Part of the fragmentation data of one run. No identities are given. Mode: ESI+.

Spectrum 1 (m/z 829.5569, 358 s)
437.2630 (100.0)
438.2643 (33.7)
437.1964 (33.4)
184.0725 (20.1)
415.2828 (8.9)
439.2731 (5.4)
438.2049 (5.4)
829.5551 (4.9)
435.2463 (4.1)

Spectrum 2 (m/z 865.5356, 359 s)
473.2396 (100.0)
437.2646 (37.3)
474.2419 (24.3)
475.2397 (17.1)
80.9484 (10.1)
476.2325 (6.5)
438.2637 (4.8)
823.5339 (4.1)

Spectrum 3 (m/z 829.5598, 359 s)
437.2644 (100.0)
184.0748 (25.8)
438.2689 (23.1)
437.1942 (21.4)
416.2821 (8.8)
415.2795 (7.4)
432.2813 (4.7)
758.4995 (4.6)

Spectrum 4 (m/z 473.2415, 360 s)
80.9479 (100.0)
415.2775 (67.2)
437.2627 (48.9)
82.9460 (46.8)
431.2520 (39.6)
438.2664 (34.7)
467.2667 (28.0)
450.2653 (17.5)
449.2506 (15.5)
473.2394 (14.7)

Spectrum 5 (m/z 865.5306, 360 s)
473.2415 (100.0)
475.2386 (44.6)
437.2637 (28.0)
80.9474 (21.6)
474.2444 (17.8)
476.2354 (15.3)
438.2697 (6.2)
455.2794 (4.5)

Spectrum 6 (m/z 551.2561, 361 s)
437.2616 (100.0)
438.2612 (30.7)
415.2844 (12.8)
505.2509 (11.1)
140.0672 (9.3)
439.2648 (8.6)
357.2758 (7.7)
528.2454 (7.4)
157.0822 (6.1)
503.2183 (5.4)

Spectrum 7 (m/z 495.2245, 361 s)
437.2640 (100.0)
438.2698 (36.9)
431.2542 (12.3)
436.2460 (10.8)
140.0659 (10.0)
164.9208 (8.9)
238.9141 (8.7)
440.2623 (8.5)
341.1688 (8.3)
439.2892 (8.3)

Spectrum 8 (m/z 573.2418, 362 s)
437.2604 (100.0)
438.2674 (33.0)
505.2525 (13.2)
506.2416 (11.1)
366.1747 (10.6)
431.2422 (8.5)
180.8937 (8.1)
509.2275 (7.9)
544.1780 (7.7)
489.2092 (6.8)

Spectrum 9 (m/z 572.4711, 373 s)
572.4709 (100.0)
90.9763 (13.0)
347.1915 (11.4)
312.8577 (9.6)
327.1694 (8.9)
310.9366 (7.6)
80.9468 (7.2)
128.9528 (7.2)
220.1012 (7.2)
504.2291 (7.2)

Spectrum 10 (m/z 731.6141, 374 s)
184.0715 (100.0)
487.7071 (19.5)
90.9771 (14.6)
226.9530 (13.8)
124.9997 (13.5)
552.8771 (10.9)
264.9262 (10.7)
378.9107 (10.0)
200.9508 (9.8)
431.1729 (9.8)

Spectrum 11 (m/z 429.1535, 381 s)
311.2944 (100.0)
90.9768 (26.5)
312.2971 (20.8)
313.3055 (11.4)
158.9660 (11.0)
226.9489 (9.6)
311.2166 (5.0)
93.0682 (4.8)
287.0549 (4.1)
83.0848 (4.0)

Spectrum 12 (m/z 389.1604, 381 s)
247.0460 (100.0)
305.0664 (73.6)
287.0548 (42.7)
211.0237 (42.3)
229.0348 (41.8)
323.0811 (39.9)
248.0474 (25.9)
269.0422 (16.8)
128.9515 (15.9)
115.0879 (13.8)

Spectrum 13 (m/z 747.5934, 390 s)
184.0738 (100.0)
200.9538 (17.5)
185.0786 (11.4)
336.9271 (9.6)
80.9490 (8.0)
86.0955 (7.9)
605.5532 (7.5)
343.2195 (6.3)
226.9561 (6.0)
204.0917 (5.6)

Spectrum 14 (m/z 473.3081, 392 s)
473.3086 (100.0)
200.9522 (42.8)
415.3000 (22.8)
226.9474 (13.7)
204.0627 (10.1)
292.0272 (8.9)
438.7915 (8.6)
341.2026 (7.6)
307.1237 (7.2)
339.1868 (7.0)

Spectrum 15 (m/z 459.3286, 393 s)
459.3286 (100.0)
184.8906 (27.6)
389.3484 (13.3)
456.3661 (11.9)
200.9503 (10.5)
259.0190 (8.5)
319.2411 (8.3)
90.9778 (8.1)
129.1041 (8.1)
253.8846 (8.1)

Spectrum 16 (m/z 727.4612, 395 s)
184.0725 (100.0)
727.4515 (37.6)
146.9817 (13.0)
86.0954 (10.0)
543.4881 (9.0)
542.4851 (8.3)
725.5499 (6.5)
668.5068 (6.0)
252.8756 (5.2)
666.4763 (4.5)

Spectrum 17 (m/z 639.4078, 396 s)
639.4076 (100.0)
264.2632 (11.1)
407.1815 (6.3)
128.9520 (6.2)
122.0330 (5.9)
221.9232 (5.9)
240.9657 (5.0)
153.0312 (4.8)
294.8674 (4.8)
535.2863 (4.8)

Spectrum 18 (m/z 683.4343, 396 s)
683.4331 (100.0)
345.2346 (16.3)
433.2879 (9.2)
158.9614 (8.7)
635.7478 (8.2)
302.8582 (6.9)
412.8420 (6.9)
255.0906 (6.6)
88.1128 (6.3)
155.0211 (6.2)

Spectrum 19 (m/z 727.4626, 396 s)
184.0742 (100.0)
727.4623 (22.9)
542.4890 (13.0)
666.4863 (9.7)
346.7916 (7.5)
185.0763 (6.9)
667.4651 (4.6)

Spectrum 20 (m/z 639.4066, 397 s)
639.4114 (100.0)
200.9496 (11.8)
184.8949 (10.3)
128.9517 (8.1)
553.2804 (6.2)
613.7339 (5.6)
636.3998 (5.1)
184.0687 (5.0)
336.9282 (5.0)
265.2687 (4.8)

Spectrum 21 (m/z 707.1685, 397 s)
184.0733 (100.0)
707.1682 (21.1)

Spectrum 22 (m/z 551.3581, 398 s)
551.3590 (100.0)
184.8934 (18.2)
437.2403 (12.0)
348.9190 (11.6)
188.1464 (11.3)
327.8546 (11.3)
164.9248 (10.6)
177.0171 (10.1)
124.0205 (9.4)
371.9491 (9.4)

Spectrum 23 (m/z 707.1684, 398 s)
184.0735 (100.0)
707.1733 (35.7)
185.0782 (8.5)
86.0966 (6.6)
226.9509 (5.7)

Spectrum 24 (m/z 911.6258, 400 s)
911.6343 (100.0)
226.9475 (29.1)
853.6687 (24.8)
781.6058 (21.8)
780.6006 (17.5)
854.6817 (16.1)
338.2775 (15.8)
446.8087 (13.7)
519.8864 (13.5)
348.9866 (13.2)

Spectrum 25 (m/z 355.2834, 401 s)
355.2790 (100.0)
101.0460 (13.3)
184.8939 (11.9)
219.0903 (10.0)
199.1515 (9.4)
315.2646 (9.0)
119.0504 (7.8)
247.1669 (7.5)
252.2541 (7.2)
75.0243 (6.6)

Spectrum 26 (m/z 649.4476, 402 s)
649.4567 (100.0)
264.2681 (20.2)
128.9516 (16.2)
226.9477 (14.4)
647.3275 (11.6)
158.9617 (10.8)
174.9624 (9.9)
646.4099 (9.9)
198.9592 (9.7)
646.6014 (9.4)

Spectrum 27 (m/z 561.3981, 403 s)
561.3970 (100.0)
373.1660 (7.1)
559.3956 (7.0)
158.9638 (5.4)
218.9203 (4.7)
559.5167 (4.6)
383.2938 (4.2)
137.1328 (3.9)
243.1740 (3.9)
288.1375 (3.9)

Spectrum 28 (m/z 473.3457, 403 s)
473.3448 (100.0)
200.9518 (18.0)
471.3185 (4.8)
470.3759 (4.3)
388.0484 (3.5)
289.0677 (3.4)
341.3260 (3.1)
437.2741 (2.8)
184.0760 (2.7)
224.1139 (2.7)

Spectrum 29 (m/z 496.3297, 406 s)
496.3350 (100.0)
158.9640 (87.7)
226.9534 (87.7)
90.9770 (32.6)
211.1007 (21.8)
83.0630 (16.0)
456.3277 (14.3)
476.3092 (13.8)
291.9138 (13.5)
219.1783 (13.3)

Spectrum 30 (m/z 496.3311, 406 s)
496.3349 (100.0)
158.9646 (80.0)
226.9509 (61.0)
90.9779 (40.4)
83.0614 (18.3)
493.2291 (14.8)
164.9068 (8.9)
219.0570 (7.6)
493.4616 (6.0)
223.0739 (5.7)

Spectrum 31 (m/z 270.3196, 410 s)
186.2247 (100.0)
148.1102 (13.2)
85.1019 (11.6)
229.2158 (9.5)
102.0537 (8.8)
102.1308 (8.1)
148.0855 (7.9)

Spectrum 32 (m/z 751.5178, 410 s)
184.0729 (100.0)
570.5249 (43.6)
751.5128 (35.0)
694.5040 (26.3)
571.5264 (16.8)
688.6149 (11.5)
124.9996 (10.2)
204.0897 (9.1)
216.9212 (8.0)
695.5244 (8.0)

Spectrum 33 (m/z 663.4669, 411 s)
264.2705 (100.0)
663.4606 (66.9)
252.2677 (34.0)
661.5441 (22.6)
184.8881 (19.7)
265.2692 (16.2)
320.8638 (15.6)
346.7885 (9.8)
282.2728 (9.7)
630.6136 (8.4)

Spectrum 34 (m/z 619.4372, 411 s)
619.4368 (100.0)
540.0034 (45.7)
475.9929 (20.1)
477.9891 (12.7)
291.9320 (11.0)
455.9782 (10.3)
411.9770 (8.8)
226.9523 (7.3)
393.9657 (6.9)
558.0061 (6.8)

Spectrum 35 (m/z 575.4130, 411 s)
575.4127 (100.0)
545.3444 (3.9)
187.8982 (3.2)
325.0055 (3.2)
346.7938 (3.2)
573.3167 (3.0)
244.8409 (3.0)
284.9631 (3.0)
405.1977 (3.0)
531.5083 (2.7)

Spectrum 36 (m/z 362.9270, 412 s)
90.9766 (100.0)
158.9652 (49.6)
361.2666 (13.1)
161.0188 (12.9)
226.9482 (10.9)
243.0953 (8.4)
128.9533 (7.9)
124.9993 (7.2)
184.9810 (7.2)
122.1129 (6.7)

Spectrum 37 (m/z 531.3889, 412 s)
531.3866 (100.0)
90.9764 (10.7)
283.2580 (8.5)
284.2728 (7.1)
158.9630 (6.0)
311.2943 (5.2)
200.9648 (4.4)
529.2511 (4.3)
230.9808 (4.2)
192.9210 (3.7)

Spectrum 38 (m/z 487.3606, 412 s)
487.3599 (100.0)
158.9635 (13.5)
90.9779 (12.5)
485.1198 (7.4)
226.9523 (6.0)
216.9263 (5.5)
368.1294 (4.9)
450.2461 (4.6)
485.3910 (3.9)
415.1909 (3.7)

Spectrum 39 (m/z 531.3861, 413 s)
531.3862 (100.0)
158.9655 (31.1)
226.9512 (26.3)
90.9762 (23.4)
345.2188 (12.2)
190.9348 (10.4)
320.8740 (9.5)
91.0524 (8.6)
283.2602 (8.1)
311.2881 (7.9)

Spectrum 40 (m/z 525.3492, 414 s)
525.3526 (100.0)
252.8781 (22.7)
522.6096 (14.3)
523.3064 (11.1)
107.9650 (9.7)
184.8883 (9.7)
250.8854 (8.9)
480.1263 (8.2)
320.8634 (7.7)
506.7455 (7.7)

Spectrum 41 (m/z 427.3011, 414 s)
427.3027 (100.0)
158.9633 (83.0)
90.9781 (82.2)
167.1033 (12.6)
182.8963 (10.1)
148.0385 (8.7)
169.1235 (7.9)
217.0688 (7.4)
184.0744 (7.2)
241.9263 (7.2)

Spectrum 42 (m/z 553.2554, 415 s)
553.2548 (100.0)
419.1799 (12.7)
550.6350 (5.9)
128.9529 (3.4)
551.6293 (3.2)
437.2544 (2.9)
438.2729 (2.5)
420.1821 (2.4)
284.8167 (2.4)
216.9201 (2.4)

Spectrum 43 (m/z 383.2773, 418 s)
383.2748 (100.0)
296.1290 (12.1)
265.2683 (11.4)
304.2106 (9.2)
249.1609 (8.3)
243.0970 (8.1)
124.9997 (7.8)
381.2987 (7.2)
299.1834 (5.4)
380.9838 (4.9)

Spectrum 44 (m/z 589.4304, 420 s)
589.4281 (100.0)
252.8731 (10.0)
184.8867 (6.1)
554.3815 (5.4)
158.9646 (3.7)
456.3345 (3.4)
320.8602 (3.3)
388.8547 (3.3)
80.9474 (3.2)
453.2748 (2.9)

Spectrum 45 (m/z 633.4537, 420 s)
226.9526 (100.0)
633.4561 (75.3)
264.2704 (50.0)
158.9648 (28.8)
294.8654 (21.9)
90.9805 (16.0)
618.6210 (12.5)
362.9300 (10.3)
282.2715 (10.0)
265.2840 (9.8)

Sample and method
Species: Cutibacterium acnes
Mass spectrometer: maXis
Strain: Propionibacterium acnes HL002PA1
Time: 72 h anaerobic incubation
Medium: fecal culture medium with bile salts
Extract: methanol
Material: bacterial culture
Method: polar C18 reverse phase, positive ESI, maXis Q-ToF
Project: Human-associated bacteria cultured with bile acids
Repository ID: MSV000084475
